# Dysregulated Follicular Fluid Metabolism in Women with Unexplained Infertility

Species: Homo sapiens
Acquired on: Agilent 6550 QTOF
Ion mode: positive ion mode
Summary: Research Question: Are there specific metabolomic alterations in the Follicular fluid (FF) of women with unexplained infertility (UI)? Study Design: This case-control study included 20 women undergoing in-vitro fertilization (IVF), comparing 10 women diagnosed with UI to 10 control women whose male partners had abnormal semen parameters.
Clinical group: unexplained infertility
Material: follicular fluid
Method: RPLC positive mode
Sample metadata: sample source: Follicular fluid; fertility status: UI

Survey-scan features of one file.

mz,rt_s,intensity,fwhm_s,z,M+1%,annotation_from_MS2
235.0651,75,3.1e4,11,-,-,
132.0994,78,7.8e4,23,1,8,
158.0606,78,4.6e4,14,1,10,
175.0871,78,3.6e4,14,-,-,
210.0467,78,3.2e4,14,1,11,
176.0626,78,3.0e4,18,-,-,
170.0891,78,3.0e4,14,1,10,
120.0790,82,3.3e5,23,1,8,C8H10N+
166.0833,82,1.5e5,23,1,9,
103.0526,82,4.3e4,23,1,9,
208.1510,82,3.2e4,30,1,11,
173.0755,82,2.9e4,32,1,8,
158.1511,86,8.4e4,32,-,-,
188.0673,86,7.8e4,32,-,-,
293.2391,86,5.9e4,16,1,15,
153.0633,86,2.7e4,20,-,-,
162.1099,91,2.1e6,23,1,7,
160.0937,91,3.2e4,23,1,10,
142.9989,91,2.9e4,347,-,-,
187.1043,95,8.4e4,16,-,-,
247.1041,95,4.9e4,29,1,15,
159.0889,95,3.4e4,29,-,-,
201.0989,95,3.0e4,29,1,15,
130.0841,98,6.1e4,34,1,9,
113.1054,98,5.1e4,16,1,7,
172.0937,98,4.8e4,16,-,-,
181.0692,98,3.6e4,30,-,-,
104.1057,107,1.1e6,26,1,5,
118.0847,111,2.3e6,23,1,5,
258.1062,120,9.0e4,22,1,9,
138.0524,125,3.0e4,31,-,-,
187.1412,129,1.7e5,31,1,10,
146.1151,133,2.9e4,38,1,10,
153.0634,142,4.6e4,38,-,-,
107.0424,142,3.4e4,293,-,-,
136.0372,142,2.6e4,38,1,12,
195.0846,146,4.7e4,52,1,12,
204.1203,159,8.6e5,44,1,9,
144.0993,196,7.2e4,35,1,9,
217.1011,196,5.1e4,79,1,9,
197.1249,196,2.9e4,74,-,-,
302.1917,203,3.6e4,108,1,19,C15H28NO5+
195.1113,203,2.8e4,50,1,12,
202.1774,205,2.8e6,54,1,10,
117.0889,205,1.1e5,404,-,-,
102.0898,205,5.0e4,54,1,7,
188.0679,226,7.4e5,58,1,11,
247.1408,226,6.3e5,58,1,15,
118.0630,226,1.2e5,54,1,9,
144.0783,226,9.9e4,50,1,10,
146.0577,226,7.9e4,58,1,10,
170.0570,226,3.2e4,58,1,16,
100.0742,244,3.8e5,33,1,5,
218.1352,244,8.2e4,26,1,11,
171.1465,244,5.5e4,30,1,10,
211.1404,247,3.4e4,41,1,14,
208.1303,255,4.5e6,23,1,11,
318.1421,255,2.8e5,23,1,14,
259.0692,255,2.0e5,23,1,11,
635.2782,255,1.5e5,16,1,28,
231.1169,255,8.8e4,31,1,11,
340.1237,255,7.1e4,23,1,16,
180.0989,255,4.6e4,23,-,-,
760.1416,255,4.5e4,16,1,30,
156.0998,259,6.1e6,20,1,8,
110.0947,259,4.8e4,20,-,-,
229.1514,263,3.7e5,27,1,11,
346.2175,267,1.5e5,18,1,18,
227.1716,267,1.3e5,18,1,12,
245.0958,267,4.0e4,22,1,10,
138.0524,267,3.8e4,34,1,10,
232.0605,270,3.4e5,18,1,9,
261.1270,270,1.5e5,22,1,10,
239.1450,270,5.0e4,18,1,12,
111.0421,274,1.1e5,402,-,-,
181.0831,274,3.5e4,37,1,11,
354.0669,277,7.5e4,29,1,18,
232.1506,277,6.3e4,22,1,14,
206.1140,277,2.9e4,25,-,-,
194.1142,277,2.6e4,43,-,-,
272.1818,281,2.3e5,18,1,13,
245.1322,281,1.2e5,22,1,10,
114.0896,285,1.8e6,26,1,6,
259.1118,285,5.8e4,22,1,10,
446.2323,285,4.4e4,19,1,25,
123.0783,285,3.6e4,96,-,-,
338.1476,285,3.0e4,22,1,23,
158.1151,289,2.1e5,15,1,8,
246.2029,293,3.6e5,27,1,12,
275.1421,293,1.5e5,24,1,10,
348.1959,293,3.0e4,25,1,19,
253.1604,293,2.8e4,18,-,-,
159.0779,293,2.8e4,28,1,13,
487.0856,296,1.6e5,14,1,21,
352.2069,296,6.0e4,16,1,23,
259.1474,296,3.3e4,20,1,13,
215.1034,296,3.1e4,33,-,-,
111.0784,296,2.7e4,156,-,-,
185.1260,299,5.5e5,15,1,10,
126.0892,299,3.2e5,16,1,7,
